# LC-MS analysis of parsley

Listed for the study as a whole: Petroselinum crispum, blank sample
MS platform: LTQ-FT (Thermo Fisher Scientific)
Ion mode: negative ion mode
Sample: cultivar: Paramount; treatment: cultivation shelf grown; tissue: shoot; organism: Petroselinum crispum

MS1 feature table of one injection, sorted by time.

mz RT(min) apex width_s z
1093.2481 50.04 3.5e4 17 1
1144.2295 50.04 3.2e4 17 2
899.1907 50.04 3.0e4 15 1
911.2849 50.04 2.9e4 13 1
552.7633 50.04 2.7e4 34 -
842.1739 50.07 9.3e4 17 2
1294.2617 50.07 8.0e4 13 2
651.1203 50.07 5.8e4 24 1
583.1202 50.07 3.9e4 17 -
580.0948 50.07 3.2e4 28 -
953.3319 50.07 2.3e4 13 -
1105.4995 50.07 2.1e4 32 -
963.3164 50.11 1.1e5 15 1
1283.2613 50.11 9.1e4 18 1
1035.1657 50.11 5.9e4 17 1
1360.2836 50.11 4.6e4 11 2
699.1777 50.11 2.8e4 24 -
311.0563 50.11 2.2e4 17 -
975.2437 50.14 7.3e4 17 1
739.1888 50.14 4.5e4 17 1
614.1770 50.14 3.6e4 34 -
793.2573 50.14 3.4e4 18 -
565.1107 50.14 3.3e4 11 -
1081.2478 50.14 3.0e4 22 1
1257.2992 50.14 2.3e4 17 -
445.2080 50.14 2.2e4 15 -
481.2294 50.18 6.7e4 19 1
1223.5214 50.18 4.7e4 15 1
999.3376 50.18 3.1e4 20 1
1165.4795 50.22 7.5e4 13 1
501.1617 50.22 3.8e4 26 -
1033.2849 50.22 2.4e4 13 1
515.1772 50.26 4.3e4 13 1
447.2236 50.26 3.3e4 15 -
1107.4361 50.26 2.6e4 11 1
459.1509 50.26 2.4e4 21 -
1001.4469 50.26 2.2e4 11 1
597.1831 50.29 2.4e4 21 -
957.2313 50.29 2.3e4 10 1
631.2816 50.32 4.9e4 12 1
1203.3646 50.32 2.3e4 14 1
606.1547 50.36 7.6e4 20 -
705.2034 50.36 5.4e4 14 1
1299.2927 50.36 4.1e4 8 -
1097.3746 50.36 2.9e4 14 1
573.2558 50.36 2.3e4 14 -
459.1872 50.39 4.0e4 14 -
761.2296 50.39 3.2e4 16 1
489.1977 50.42 7.9e4 18 1
709.1774 50.42 7.1e4 12 1
609.1462 50.42 3.0e4 83 -
607.3337 50.45 4.3e4 18 1
539.2347 50.45 3.0e4 16 1
913.4303 50.49 2.8e4 14 1
937.4295 50.49 2.5e4 12 1
877.3717 50.49 2.2e4 10 -
614.1841 50.49 2.1e4 16 -
937.2994 50.49 2.1e4 16 1
917.4606 50.52 9.1e4 12 1
1299.2932 50.52 8.8e4 9 1
1073.3737 50.52 4.3e4 12 1
690.9329 50.52 3.1e4 31 -
614.1648 50.52 3.0e4 33 -
649.6415 50.52 3.0e4 14 -
552.7422 50.52 2.3e4 12 -
941.3304 50.56 7.9e4 16 1
679.3545 50.56 4.1e4 18 1
1129.4947 50.56 3.7e4 13 1
929.4610 50.56 2.1e4 13 1
1041.3476 50.59 9.4e4 12 1
569.1877 50.59 6.4e4 12 1
511.1459 50.59 3.7e4 23 1
1153.3648 50.59 2.9e4 10 1
1253.2873 50.59 2.4e4 12 1
953.3307 50.59 2.1e4 12 1
691.1875 50.66 5.2e4 18 1
1183.3749 50.66 5.0e4 12 1
479.2134 50.66 2.6e4 16 -
299.0561 50.69 1.0e5 35 1
605.3181 50.69 3.9e4 20 -
1283.2961 50.69 3.5e4 14 1
577.2141 50.73 8.6e4 22 -
647.2719 50.73 3.7e4 14 1
467.1560 50.73 2.6e4 14 1
835.2305 50.73 2.3e4 14 1
639.2294 50.79 6.1e4 19 1
553.2503 50.79 4.3e4 25 -
761.2296 50.79 4.2e4 14 1
691.2615 50.83 3.0e4 21 1
578.2174 50.83 2.1e4 22 -
816.1993 50.86 4.4e4 15 1
421.2079 50.86 3.3e4 17 -
614.1871 50.86 2.3e4 23 -
1029.3474 50.90 3.4e4 25 1
967.3111 50.90 2.8e4 23 1
547.2032 50.94 5.2e4 17 1
1299.2923 50.94 3.1e4 13 1
1325.4177 50.94 2.8e4 13 1
1139.3126 50.97 1.2e5 13 1
614.1762 50.97 2.3e4 42 -
